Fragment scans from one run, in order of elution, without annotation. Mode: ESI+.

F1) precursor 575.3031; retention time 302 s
89.071 = 516 / 137.099 = 420 / 143.109 = 477 / 152.118 = 382 / 177.088 = 401 / 191.139 = 496 / 227.126 = 999 / 247.168 = 433 / 267.153 = 401 / 294.181 = 433 / 317.203 = 401 / 361.197 = 471 / 369.186 = 617 / 438.232 = 541 / 473.337 = 414 / 543.323 = 388 / 562.982 = 382 / 572.358 = 426

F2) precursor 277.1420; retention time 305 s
97.051 = 227 / 99.057 = 278 / 107.084 = 168 / 113.097 = 203 / 139.080 = 175 / 145.105 = 199 / 149.029 = 203 / 158.075 = 230 / 165.092 = 233 / 191.023 = 168 / 203.086 = 223 / 233.132 = 209 / 233.244 = 295 / 237.949 = 196 / 244.081 = 189 / 253.016 = 189 / 255.104 = 175 / 277.139 = 999

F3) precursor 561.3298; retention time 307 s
111.083 = 221 / 123.086 = 221 / 125.097 = 221 / 143.065 = 232 / 155.107 = 256 / 173.130 = 256 / 203.137 = 232 / 247.125 = 271 / 355.204 = 232 / 356.280 = 228 / 373.217 = 399 / 419.123 = 248 / 441.240 = 217 / 502.290 = 217 / 559.230 = 217 / 559.296 = 399 / 559.392 = 256 / 561.335 = 999

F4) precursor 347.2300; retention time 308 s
98.984 = 343 / 107.088 = 385 / 130.050 = 427 / 139.114 = 343 / 149.135 = 379 / 151.125 = 367 / 155.117 = 409 / 217.035 = 397 / 241.232 = 379 / 265.215 = 385 / 271.194 = 361 / 274.982 = 373 / 287.193 = 427 / 321.097 = 343 / 326.958 = 367 / 329.165 = 463 / 330.241 = 385 / 347.233 = 999

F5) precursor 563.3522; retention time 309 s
125.097 = 364 / 150.097 = 401 / 189.110 = 537 / 209.116 = 327 / 226.110 = 376 / 251.125 = 327 / 303.197 = 456 / 325.257 = 419 / 336.149 = 339 / 338.116 = 395 / 362.244 = 327 / 386.239 = 376 / 401.200 = 370 / 410.225 = 395 / 518.240 = 351 / 529.328 = 339 / 561.335 = 999 / 563.349 = 542

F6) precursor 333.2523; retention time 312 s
81.068 = 545 / 91.062 = 652 / 95.083 = 520 / 105.037 = 537 / 107.066 = 512 / 149.060 = 999 / 152.064 = 503 / 159.114 = 974 / 162.137 = 545 / 189.113 = 595 / 220.129 = 545 / 242.076 = 627 / 255.215 = 520 / 273.220 = 751 / 274.234 = 809 / 277.268 = 520 / 290.247 = 627 / 313.199 = 528

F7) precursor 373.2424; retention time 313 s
129.055 = 314 / 141.056 = 350 / 185.083 = 471 / 245.222 = 342 / 254.244 = 485 / 257.204 = 421 / 268.262 = 685 / 277.211 = 400 / 313.214 = 999 / 314.214 = 450 / 319.218 = 350 / 328.070 = 442 / 329.173 = 321 / 337.213 = 335 / 354.170 = 435 / 362.657 = 400 / 370.708 = 357 / 373.237 = 507

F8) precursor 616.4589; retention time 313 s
93.067 = 753 / 135.084 = 931 / 141.094 = 794 / 217.112 = 999 / 217.143 = 753 / 251.122 = 739 / 274.112 = 766 / 294.977 = 780 / 309.222 = 725 / 365.262 = 725 / 399.231 = 698 / 423.244 = 807 / 433.261 = 931 / 447.057 = 821 / 447.267 = 739 / 514.284 = 725 / 581.385 = 821 / 593.232 = 890

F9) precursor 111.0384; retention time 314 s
79.018 = 999 / 88.020 = 929 / 97.028 = 239 / 99.014 = 422

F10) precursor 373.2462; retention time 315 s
159.116 = 446 / 187.136 = 471 / 191.138 = 405 / 193.161 = 371 / 213.145 = 784 / 213.183 = 380 / 249.188 = 537 / 254.240 = 537 / 269.925 = 421 / 277.215 = 405 / 313.211 = 999 / 313.238 = 553 / 336.119 = 595 / 338.255 = 471 / 353.202 = 429 / 353.232 = 388 / 356.309 = 446 / 373.245 = 487

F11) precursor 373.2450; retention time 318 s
121.101 = 149 / 133.097 = 213 / 149.062 = 163 / 156.860 = 203 / 171.106 = 264 / 174.100 = 196 / 209.159 = 213 / 240.023 = 159 / 254.252 = 146 / 269.264 = 332 / 313.213 = 999 / 314.218 = 305 / 334.151 = 257 / 335.187 = 152 / 355.181 = 149 / 370.892 = 159 / 371.325 = 156 / 373.241 = 403

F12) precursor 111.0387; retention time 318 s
77.996 = 315 / 81.957 = 105 / 86.999 = 579 / 88.024 = 430 / 99.013 = 999 / 100.033 = 166

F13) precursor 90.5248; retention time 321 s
79.016 = 176 / 88.022 = 999

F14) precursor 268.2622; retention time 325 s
121.070 = 302 / 123.082 = 315 / 123.113 = 253 / 125.135 = 306 / 133.085 = 302 / 179.101 = 186 / 182.233 = 93 / 183.992 = 169 / 209.035 = 178 / 225.273 = 27 / 228.141 = 249 / 248.232 = 204 / 249.145 = 182 / 250.974 = 98 / 251.119 = 240 / 252.131 = 27 / 268.260 = 999

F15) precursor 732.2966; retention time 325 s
151.110 = 152 / 175.099 = 180 / 177.055 = 999 / 178.055 = 375 / 193.123 = 154 / 203.105 = 159 / 225.097 = 147 / 227.145 = 185 / 247.055 = 147 / 249.148 = 211 / 263.078 = 147 / 305.235 = 154 / 325.113 = 152 / 327.156 = 192 / 479.350 = 159 / 591.857 = 150 / 615.304 = 157 / 693.472 = 183

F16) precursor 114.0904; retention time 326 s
97.061 = 188 / 114.092 = 999

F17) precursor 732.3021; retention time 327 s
137.092 = 275 / 145.029 = 290 / 171.097 = 321 / 177.053 = 999 / 177.076 = 622 / 227.127 = 438 / 243.032 = 321 / 243.169 = 285 / 247.053 = 301 / 295.130 = 280 / 327.165 = 413 / 329.187 = 296 / 343.168 = 306 / 365.228 = 331 / 385.204 = 301 / 387.267 = 311 / 526.049 = 326 / 693.393 = 275

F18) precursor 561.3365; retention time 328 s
189.126 = 546 / 190.043 = 500 / 199.144 = 592 / 201.166 = 647 / 288.920 = 564 / 319.190 = 500 / 331.127 = 647 / 331.214 = 537 / 355.211 = 527 / 387.216 = 546 / 435.933 = 601 / 447.263 = 518 / 507.328 = 518 / 509.345 = 518 / 519.087 = 527 / 541.316 = 555 / 559.342 = 564 / 561.329 = 999

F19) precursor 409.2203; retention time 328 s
95.095 = 506 / 123.078 = 394 / 173.092 = 342 / 175.051 = 388 / 184.008 = 315 / 187.144 = 388 / 199.164 = 427 / 209.113 = 361 / 212.116 = 335 / 267.156 = 348 / 309.127 = 302 / 347.361 = 342 / 350.900 = 375 / 366.190 = 342 / 371.229 = 368 / 393.319 = 315 / 402.220 = 532 / 409.219 = 999

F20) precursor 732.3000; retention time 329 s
141.091 = 247 / 145.029 = 310 / 151.115 = 223 / 175.096 = 251 / 177.053 = 999 / 178.058 = 396 / 234.119 = 235 / 247.057 = 247 / 383.135 = 262 / 455.291 = 298 / 465.065 = 286 / 505.338 = 274 / 525.866 = 235 / 613.249 = 231 / 673.050 = 243 / 675.032 = 262 / 684.054 = 227 / 695.410 = 298

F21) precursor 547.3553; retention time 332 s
95.085 = 368 / 125.102 = 592 / 133.090 = 473 / 137.959 = 453 / 155.104 = 408 / 199.133 = 440 / 229.146 = 414 / 245.132 = 381 / 247.171 = 421 / 271.171 = 375 / 296.234 = 526 / 306.905 = 368 / 337.105 = 868 / 338.101 = 605 / 465.232 = 421 / 487.348 = 401 / 545.340 = 447 / 547.359 = 999

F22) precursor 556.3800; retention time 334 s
107.082 = 487 / 125.096 = 495 / 159.116 = 504 / 163.072 = 709 / 175.127 = 529 / 221.112 = 487 / 227.139 = 470 / 337.100 = 470 / 345.211 = 666 / 369.231 = 478 / 394.131 = 521 / 446.296 = 529 / 485.077 = 572 / 521.331 = 999 / 523.362 = 692 / 527.188 = 521 / 540.356 = 487 / 541.336 = 487

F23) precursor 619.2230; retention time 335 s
93.074 = 245 / 107.086 = 227 / 150.068 = 263 / 180.012 = 227 / 227.126 = 393 / 233.152 = 227 / 239.198 = 375 / 267.057 = 411 / 271.292 = 227 / 319.149 = 357 / 328.997 = 245 / 337.101 = 339 / 389.083 = 415 / 451.040 = 296 / 469.050 = 797 / 470.048 = 238 / 605.241 = 231 / 619.224 = 999

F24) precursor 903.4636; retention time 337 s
239.195 = 150 / 284.963 = 102 / 290.148 = 189 / 291.141 = 90 / 301.213 = 171 / 311.125 = 116 / 319.152 = 119 / 337.103 = 999 / 338.108 = 522 / 420.813 = 94 / 431.235 = 96 / 437.217 = 111 / 469.046 = 156 / 619.225 = 278 / 638.236 = 125 / 665.659 = 91 / 761.841 = 119 / 872.947 = 96

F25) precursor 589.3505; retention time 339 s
121.068 = 226 / 151.112 = 226 / 161.096 = 266 / 172.951 = 230 / 189.113 = 244 / 194.118 = 251 / 209.122 = 215 / 227.126 = 266 / 289.141 = 999 / 290.144 = 226 / 291.151 = 230 / 293.214 = 474 / 325.196 = 266 / 329.238 = 270 / 337.107 = 532 / 344.314 = 222 / 495.178 = 292 / 587.390 = 248

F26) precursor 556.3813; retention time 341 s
121.103 = 610 / 145.046 = 559 / 163.059 = 999 / 171.141 = 618 / 173.126 = 517 / 223.104 = 525 / 230.130 = 508 / 258.842 = 550 / 281.174 = 500 / 292.908 = 533 / 303.204 = 500 / 325.160 = 508 / 329.176 = 542 / 337.101 = 686 / 472.239 = 525 / 505.341 = 567 / 523.372 = 703 / 545.763 = 652

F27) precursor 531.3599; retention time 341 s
140.066 = 671 / 143.101 = 725 / 169.119 = 794 / 193.103 = 862 / 195.111 = 698 / 205.162 = 876 / 244.143 = 739 / 252.157 = 712 / 263.078 = 917 / 263.194 = 766 / 303.138 = 684 / 344.208 = 739 / 447.280 = 698 / 488.178 = 725 / 497.276 = 725 / 503.186 = 876 / 525.616 = 766 / 529.352 = 999

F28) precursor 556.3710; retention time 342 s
85.028 = 699 / 106.073 = 554 / 129.064 = 545 / 145.049 = 999 / 151.110 = 572 / 155.110 = 681 / 163.060 = 581 / 165.125 = 527 / 227.127 = 518 / 229.121 = 527 / 275.193 = 490 / 293.126 = 654 / 360.140 = 527 / 360.182 = 500 / 363.259 = 527 / 414.229 = 518 / 435.166 = 490 / 521.372 = 536

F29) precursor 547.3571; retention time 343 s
110.067 = 335 / 160.118 = 282 / 169.090 = 282 / 195.095 = 356 / 201.158 = 367 / 221.071 = 420 / 257.233 = 345 / 281.148 = 287 / 289.059 = 335 / 337.103 = 500 / 378.182 = 367 / 429.261 = 430 / 458.857 = 282 / 489.251 = 292 / 527.117 = 372 / 545.282 = 298 / 545.345 = 999 / 547.354 = 973

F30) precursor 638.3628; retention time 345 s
125.094 = 141 / 143.108 = 117 / 202.104 = 125 / 225.020 = 115 / 241.140 = 133 / 302.277 = 127 / 307.194 = 117 / 324.251 = 999 / 337.104 = 211 / 339.111 = 133 / 375.266 = 119 / 395.246 = 135 / 409.175 = 106 / 479.314 = 176 / 589.404 = 123 / 594.254 = 108 / 620.408 = 115 / 636.110 = 111

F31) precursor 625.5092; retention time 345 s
107.084 = 141 / 126.100 = 129 / 155.100 = 154 / 167.111 = 136 / 177.125 = 136 / 190.112 = 156 / 203.108 = 156 / 313.238 = 141 / 324.250 = 999 / 325.254 = 227 / 359.190 = 182 / 374.165 = 260 / 386.157 = 134 / 408.806 = 164 / 547.381 = 194 / 574.823 = 131 / 579.374 = 144 / 618.391 = 144

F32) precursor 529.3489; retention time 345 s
83.084 = 457 / 105.070 = 337 / 109.102 = 800 / 122.107 = 397 / 143.107 = 364 / 155.011 = 370 / 176.073 = 344 / 195.918 = 377 / 199.170 = 390 / 217.085 = 430 / 233.192 = 337 / 401.304 = 351 / 423.219 = 344 / 426.317 = 384 / 429.314 = 443 / 526.232 = 337 / 527.117 = 364 / 529.348 = 999

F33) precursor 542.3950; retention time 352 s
100.051 = 564 / 143.072 = 532 / 165.052 = 500 / 187.158 = 516 / 192.116 = 500 / 199.169 = 475 / 203.117 = 516 / 213.166 = 894 / 233.074 = 604 / 252.166 = 475 / 265.136 = 467 / 323.234 = 491 / 327.131 = 588 / 382.206 = 475 / 471.340 = 999 / 488.337 = 475 / 519.015 = 572 / 525.372 = 491

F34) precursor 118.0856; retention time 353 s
100.025 = 175 / 118.084 = 999

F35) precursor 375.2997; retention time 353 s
95.081 = 624 / 111.043 = 666 / 123.115 = 902 / 147.115 = 638 / 151.111 = 791 / 173.118 = 763 / 175.167 = 819 / 186.093 = 749 / 187.030 = 888 / 187.147 = 638 / 201.161 = 791 / 224.135 = 680 / 227.199 = 736 / 258.091 = 666 / 258.133 = 999 / 341.230 = 666 / 355.327 = 666 / 357.297 = 749

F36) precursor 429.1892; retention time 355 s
111.047 = 173 / 111.121 = 208 / 121.064 = 371 / 149.013 = 189 / 171.102 = 211 / 211.069 = 195 / 212.186 = 215 / 217.147 = 243 / 249.170 = 166 / 265.178 = 227 / 301.168 = 195 / 318.686 = 176 / 350.311 = 230 / 367.262 = 173 / 402.172 = 189 / 411.075 = 186 / 411.220 = 215 / 429.190 = 999

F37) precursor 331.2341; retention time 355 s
105.011 = 474 / 138.097 = 432 / 142.094 = 517 / 148.826 = 533 / 149.062 = 999 / 159.119 = 610 / 171.110 = 483 / 187.142 = 415 / 211.150 = 500 / 216.133 = 474 / 219.207 = 381 / 259.210 = 449 / 271.201 = 677 / 291.196 = 449 / 297.234 = 381 / 298.239 = 466 / 304.014 = 517 / 329.209 = 466

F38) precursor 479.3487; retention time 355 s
82.074 = 354 / 129.050 = 179 / 131.009 = 236 / 133.085 = 206 / 140.071 = 310 / 189.118 = 203 / 212.090 = 209 / 269.181 = 223 / 273.040 = 223 / 283.181 = 179 / 285.178 = 236 / 296.294 = 999 / 297.299 = 432 / 299.260 = 175 / 359.182 = 209 / 373.219 = 199 / 472.369 = 192 / 479.356 = 928

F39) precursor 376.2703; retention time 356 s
124.112 = 548 / 125.094 = 999 / 151.095 = 619 / 153.088 = 592 / 167.036 = 513 / 199.066 = 521 / 199.132 = 946 / 201.152 = 504 / 203.097 = 539 / 216.215 = 592 / 217.142 = 928 / 228.069 = 575 / 268.168 = 566 / 274.132 = 637 / 282.279 = 619 / 336.178 = 663 / 341.209 = 760 / 359.241 = 725

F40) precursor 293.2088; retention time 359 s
83.085 = 270 / 126.153 = 45 / 135.083 = 481 / 141.106 = 330 / 151.109 = 458 / 154.919 = 511 / 157.119 = 263 / 161.093 = 428 / 203.142 = 270 / 221.125 = 451 / 229.061 = 421 / 229.154 = 248 / 235.209 = 413 / 263.220 = 285 / 275.203 = 330 / 276.008 = 45 / 276.203 = 390 / 293.206 = 999

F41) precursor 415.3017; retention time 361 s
93.065 = 263 / 97.116 = 413 / 162.084 = 318 / 162.140 = 322 / 195.061 = 281 / 222.137 = 250 / 245.135 = 304 / 291.223 = 232 / 319.286 = 218 / 355.147 = 259 / 355.250 = 254 / 363.248 = 245 / 369.324 = 213 / 395.166 = 263 / 396.254 = 241 / 402.966 = 227 / 405.147 = 318 / 415.299 = 999

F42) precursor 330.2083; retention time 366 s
77.007 = 449 / 135.116 = 251 / 143.001 = 256 / 149.058 = 999 / 219.245 = 337 / 222.976 = 294 / 241.155 = 331 / 244.255 = 262 / 251.280 = 214 / 262.926 = 283 / 269.211 = 208 / 275.133 = 289 / 277.221 = 240 / 294.216 = 267 / 311.175 = 208 / 313.132 = 240 / 313.237 = 235 / 313.276 = 256

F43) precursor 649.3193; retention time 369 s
125.093 = 60 / 133.085 = 95 / 196.118 = 61 / 227.203 = 55 / 239.086 = 78 / 287.262 = 59 / 363.214 = 65 / 365.140 = 117 / 373.684 = 64 / 428.470 = 68 / 434.122 = 56 / 491.782 = 66 / 529.370 = 162 / 529.433 = 59 / 530.373 = 106 / 595.102 = 54 / 634.400 = 60 / 649.320 = 999

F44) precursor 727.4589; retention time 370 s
87.042 = 110 / 115.078 = 88 / 124.081 = 103 / 133.085 = 223 / 171.117 = 94 / 221.137 = 139 / 233.071 = 90 / 243.233 = 109 / 287.253 = 120 / 361.261 = 85 / 399.192 = 106 / 481.367 = 87 / 613.458 = 163 / 630.478 = 999 / 631.484 = 569 / 632.485 = 107 / 653.377 = 97 / 693.387 = 147

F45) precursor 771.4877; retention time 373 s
133.083 = 718 / 155.105 = 518 / 157.034 = 350 / 177.112 = 612 / 184.076 = 350 / 217.084 = 475 / 227.198 = 393 / 228.201 = 531 / 255.227 = 375 / 257.245 = 400 / 271.178 = 387 / 286.688 = 381 / 324.762 = 381 / 334.687 = 418 / 347.713 = 393 / 399.174 = 562 / 674.502 = 999 / 675.513 = 524

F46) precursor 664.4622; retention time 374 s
123.047 = 408 / 125.162 = 380 / 133.090 = 775 / 140.066 = 435 / 173.079 = 455 / 205.128 = 415 / 210.129 = 449 / 233.203 = 517 / 275.157 = 380 / 309.194 = 380 / 365.134 = 999 / 365.167 = 408 / 381.014 = 496 / 395.301 = 428 / 429.236 = 387 / 463.258 = 374 / 541.582 = 387 / 664.465 = 931

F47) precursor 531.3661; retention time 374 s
101.058 = 678 / 159.096 = 725 / 165.087 = 619 / 168.109 = 666 / 183.176 = 714 / 212.099 = 725 / 227.193 = 690 / 277.218 = 678 / 317.219 = 785 / 359.213 = 714 / 377.224 = 666 / 379.266 = 797 / 422.773 = 690 / 488.288 = 619 / 499.345 = 642 / 515.349 = 880 / 516.355 = 916 / 529.351 = 999

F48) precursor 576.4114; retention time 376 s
147.081 = 475 / 179.149 = 500 / 190.118 = 491 / 207.057 = 633 / 223.098 = 475 / 227.129 = 458 / 233.195 = 450 / 278.215 = 533 / 279.234 = 466 / 329.151 = 450 / 337.268 = 458 / 379.289 = 533 / 394.357 = 466 / 439.386 = 466 / 455.125 = 633 / 494.347 = 533 / 560.311 = 450 / 576.411 = 999

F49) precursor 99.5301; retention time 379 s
88.025 = 891 / 90.522 = 783 / 97.532 = 999

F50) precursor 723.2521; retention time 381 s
116.008 = 280 / 152.104 = 331 / 163.136 = 290 / 286.166 = 311 / 365.133 = 999 / 374.403 = 347 / 377.000 = 382 / 381.113 = 841 / 381.161 = 280 / 382.110 = 678 / 447.216 = 347 / 549.261 = 336 / 585.432 = 270 / 660.653 = 443 / 689.441 = 331 / 699.231 = 275 / 719.461 = 280 / 720.480 = 331

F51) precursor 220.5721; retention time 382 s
105.031 = 409 / 106.034 = 322 / 163.075 = 288 / 179.000 = 342 / 197.010 = 295 / 203.128 = 181 / 215.016 = 114 / 218.076 = 999

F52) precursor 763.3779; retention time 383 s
189.116 = 364 / 217.117 = 357 / 227.109 = 392 / 283.205 = 528 / 317.282 = 407 / 365.138 = 407 / 397.299 = 421 / 402.184 = 500 / 409.332 = 464 / 421.230 = 999 / 524.882 = 514 / 569.250 = 371 / 592.326 = 400 / 663.463 = 564 / 725.302 = 400 / 730.510 = 364 / 749.594 = 464 / 761.421 = 371

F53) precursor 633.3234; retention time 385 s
127.115 = 159 / 155.105 = 171 / 177.127 = 176 / 178.123 = 159 / 235.816 = 202 / 279.217 = 219 / 292.221 = 154 / 334.215 = 154 / 337.194 = 154 / 365.133 = 299 / 469.306 = 185 / 513.374 = 262 / 544.473 = 228 / 545.294 = 159 / 556.450 = 250 / 609.042 = 179 / 631.484 = 276 / 633.322 = 999

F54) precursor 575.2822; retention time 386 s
93.070 = 63 / 95.087 = 72 / 164.110 = 68 / 209.265 = 61 / 227.124 = 64 / 239.143 = 76 / 249.195 = 58 / 279.164 = 80 / 318.878 = 58 / 327.134 = 67 / 387.216 = 64 / 455.339 = 82 / 456.333 = 75 / 471.335 = 58 / 495.327 = 73 / 538.349 = 68 / 573.374 = 65 / 575.282 = 999

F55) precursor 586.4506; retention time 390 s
89.057 = 411 / 89.068 = 207 / 97.063 = 204 / 111.087 = 230 / 124.079 = 264 / 133.081 = 260 / 135.123 = 302 / 143.106 = 204 / 169.044 = 219 / 233.071 = 196 / 253.193 = 226 / 291.199 = 222 / 313.093 = 219 / 409.348 = 219 / 415.257 = 196 / 509.354 = 219 / 569.430 = 350 / 586.451 = 999

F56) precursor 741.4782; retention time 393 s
86.104 = 210 / 131.066 = 199 / 133.087 = 320 / 165.079 = 180 / 177.109 = 270 / 227.122 = 399 / 279.111 = 227 / 347.112 = 185 / 384.229 = 188 / 434.963 = 225 / 483.367 = 241 / 551.289 = 188 / 627.457 = 185 / 644.495 = 999 / 645.493 = 553 / 646.490 = 227 / 705.400 = 191 / 739.383 = 205

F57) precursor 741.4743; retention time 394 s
133.082 = 507 / 146.089 = 379 / 163.078 = 337 / 169.188 = 320 / 189.105 = 299 / 189.135 = 315 / 203.142 = 289 / 213.247 = 358 / 307.243 = 369 / 332.343 = 310 / 359.235 = 326 / 543.147 = 310 / 598.307 = 289 / 627.457 = 305 / 644.491 = 999 / 645.496 = 582 / 673.112 = 337 / 736.044 = 449

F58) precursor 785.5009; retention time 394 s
89.060 = 184 / 129.136 = 195 / 131.071 = 167 / 177.112 = 248 / 178.121 = 156 / 183.063 = 173 / 215.132 = 206 / 263.178 = 159 / 365.262 = 195 / 369.056 = 184 / 509.350 = 162 / 629.448 = 156 / 641.883 = 173 / 669.003 = 162 / 671.496 = 215 / 688.521 = 999 / 689.527 = 307 / 690.526 = 156

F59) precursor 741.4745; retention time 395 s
87.044 = 450 / 149.132 = 442 / 177.110 = 728 / 183.109 = 450 / 183.173 = 464 / 229.217 = 492 / 240.248 = 500 / 277.149 = 542 / 300.854 = 628 / 457.274 = 442 / 583.808 = 442 / 644.483 = 999 / 648.396 = 442 / 649.440 = 500 / 649.571 = 435 / 658.499 = 671 / 738.487 = 471 / 739.459 = 471

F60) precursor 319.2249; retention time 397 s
95.084 = 435 / 105.070 = 313 / 107.068 = 270 / 111.110 = 349 / 115.072 = 306 / 125.133 = 362 / 171.149 = 447 / 189.110 = 257 / 234.889 = 184 / 252.937 = 337 / 265.243 = 643 / 265.282 = 190 / 283.262 = 319 / 284.265 = 264 / 285.248 = 337 / 301.217 = 215 / 302.239 = 202 / 319.220 = 999

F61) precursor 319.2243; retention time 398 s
85.100 = 279 / 115.078 = 285 / 125.093 = 285 / 153.130 = 428 / 162.135 = 337 / 190.101 = 221 / 211.205 = 292 / 229.187 = 266 / 234.804 = 208 / 247.237 = 240 / 259.005 = 389 / 265.249 = 467 / 266.945 = 454 / 283.263 = 590 / 285.232 = 253 / 301.196 = 318 / 317.201 = 201 / 319.220 = 999

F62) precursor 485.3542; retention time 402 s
89.059 = 352 / 91.050 = 333 / 133.086 = 999 / 134.089 = 352 / 144.077 = 366 / 177.114 = 357 / 221.133 = 547 / 232.129 = 395 / 257.245 = 466 / 283.176 = 504 / 384.233 = 442 / 392.753 = 490 / 393.240 = 561 / 424.316 = 361 / 466.375 = 471 / 476.850 = 647 / 477.349 = 490 / 481.263 = 342

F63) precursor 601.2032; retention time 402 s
101.060 = 156 / 115.074 = 120 / 133.084 = 192 / 149.057 = 143 / 150.063 = 129 / 155.095 = 125 / 165.130 = 120 / 165.166 = 170 / 221.135 = 190 / 233.075 = 152 / 249.144 = 129 / 343.275 = 138 / 364.199 = 127 / 377.147 = 156 / 381.096 = 392 / 479.159 = 149 / 584.457 = 132 / 601.205 = 999

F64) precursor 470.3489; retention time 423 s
89.059 = 344 / 89.075 = 246 / 125.130 = 315 / 133.085 = 999 / 134.087 = 402 / 140.067 = 444 / 177.112 = 578 / 221.140 = 266 / 243.157 = 460 / 290.724 = 256 / 327.206 = 383 / 362.216 = 370 / 370.739 = 402 / 451.364 = 402 / 461.835 = 986 / 462.339 = 688 / 464.310 = 367 / 468.458 = 367

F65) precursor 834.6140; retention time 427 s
89.060 = 140 / 133.085 = 267 / 171.136 = 120 / 196.112 = 115 / 199.161 = 105 / 231.139 = 115 / 239.142 = 112 / 259.233 = 103 / 283.267 = 110 / 293.151 = 110 / 311.295 = 106 / 380.254 = 103 / 429.360 = 101 / 515.257 = 288 / 633.335 = 105 / 751.507 = 146 / 817.582 = 113 / 834.613 = 999

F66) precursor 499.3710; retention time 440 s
89.057 = 301 / 133.085 = 999 / 177.110 = 623 / 210.112 = 291 / 221.138 = 252 / 371.788 = 289 / 384.231 = 361 / 384.734 = 371 / 392.212 = 204 / 392.745 = 249 / 395.222 = 458 / 482.848 = 217 / 490.857 = 593 / 491.356 = 695 / 492.355 = 239 / 493.335 = 182 / 496.425 = 247 / 499.371 = 615

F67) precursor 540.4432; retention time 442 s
89.056 = 381 / 111.115 = 301 / 123.120 = 296 / 133.085 = 537 / 139.122 = 346 / 153.086 = 296 / 177.111 = 336 / 221.139 = 381 / 233.219 = 462 / 328.200 = 341 / 340.166 = 517 / 344.215 = 316 / 373.216 = 316 / 436.766 = 367 / 458.191 = 331 / 458.380 = 301 / 523.421 = 939 / 540.437 = 999

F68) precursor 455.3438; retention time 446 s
92.055 = 286 / 133.086 = 832 / 139.077 = 343 / 177.114 = 387 / 210.109 = 295 / 219.137 = 286 / 221.141 = 361 / 245.222 = 321 / 276.167 = 370 / 340.211 = 422 / 340.704 = 999 / 378.360 = 365 / 435.358 = 409 / 436.367 = 387 / 439.351 = 290 / 446.831 = 295 / 447.824 = 273 / 453.306 = 502

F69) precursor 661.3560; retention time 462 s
195.061 = 38 / 227.133 = 51 / 241.183 = 40 / 241.223 = 53 / 293.214 = 42 / 311.281 = 40 / 324.225 = 45 / 499.385 = 44 / 541.406 = 74 / 581.397 = 42 / 582.474 = 50 / 599.241 = 37 / 608.111 = 44 / 657.500 = 42 / 658.502 = 58 / 659.316 = 44 / 659.377 = 42 / 661.357 = 999

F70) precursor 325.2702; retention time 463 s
95.083 = 270 / 119.088 = 305 / 158.963 = 319 / 175.088 = 375 / 231.199 = 305 / 233.189 = 389 / 255.050 = 201 / 265.317 = 264 / 268.207 = 381 / 279.233 = 458 / 283.275 = 347 / 285.283 = 270 / 286.738 = 402 / 309.271 = 208 / 312.172 = 229 / 321.906 = 180 / 325.266 = 999

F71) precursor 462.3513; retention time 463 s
85.102 = 652 / 89.059 = 588 / 102.064 = 406 / 133.083 = 999 / 141.166 = 411 / 221.141 = 550 / 232.135 = 497 / 283.181 = 662 / 295.701 = 390 / 299.298 = 406 / 340.205 = 914 / 340.714 = 833 / 348.726 = 689 / 351.201 = 604 / 352.201 = 427 / 453.837 = 507 / 454.337 = 619 / 454.828 = 619

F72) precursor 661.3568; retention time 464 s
121.116 = 71 / 132.062 = 66 / 201.110 = 80 / 213.125 = 69 / 227.127 = 72 / 265.100 = 85 / 279.895 = 62 / 300.854 = 64 / 322.252 = 76 / 351.251 = 87 / 361.295 = 74 / 375.300 = 60 / 541.410 = 61 / 608.439 = 77 / 650.570 = 70 / 657.519 = 106 / 659.294 = 77 / 661.357 = 999

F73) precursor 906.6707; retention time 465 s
131.072 = 199 / 133.087 = 206 / 135.099 = 224 / 177.113 = 579 / 218.933 = 195 / 221.160 = 221 / 256.232 = 217 / 265.165 = 195 / 419.325 = 250 / 435.323 = 232 / 515.190 = 192 / 593.415 = 192 / 613.406 = 221 / 823.585 = 286 / 889.678 = 199 / 903.756 = 210 / 904.551 = 203 / 906.668 = 999

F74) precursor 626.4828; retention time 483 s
131.068 = 207 / 176.094 = 160 / 195.078 = 190 / 201.116 = 165 / 205.127 = 162 / 247.143 = 238 / 279.197 = 162 / 301.713 = 204 / 350.267 = 204 / 371.236 = 182 / 403.245 = 182 / 451.413 = 190 / 474.154 = 157 / 587.247 = 162 / 607.512 = 165 / 624.301 = 215 / 624.475 = 196 / 626.485 = 999

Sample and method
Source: Homo sapiens
Acquired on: maXis
Method: C18 positive ESI, maXis Q-TOF
Time: week 8
Clinical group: healthy
Material: skin swab, Arm
Treatment: personal products resumed
Study: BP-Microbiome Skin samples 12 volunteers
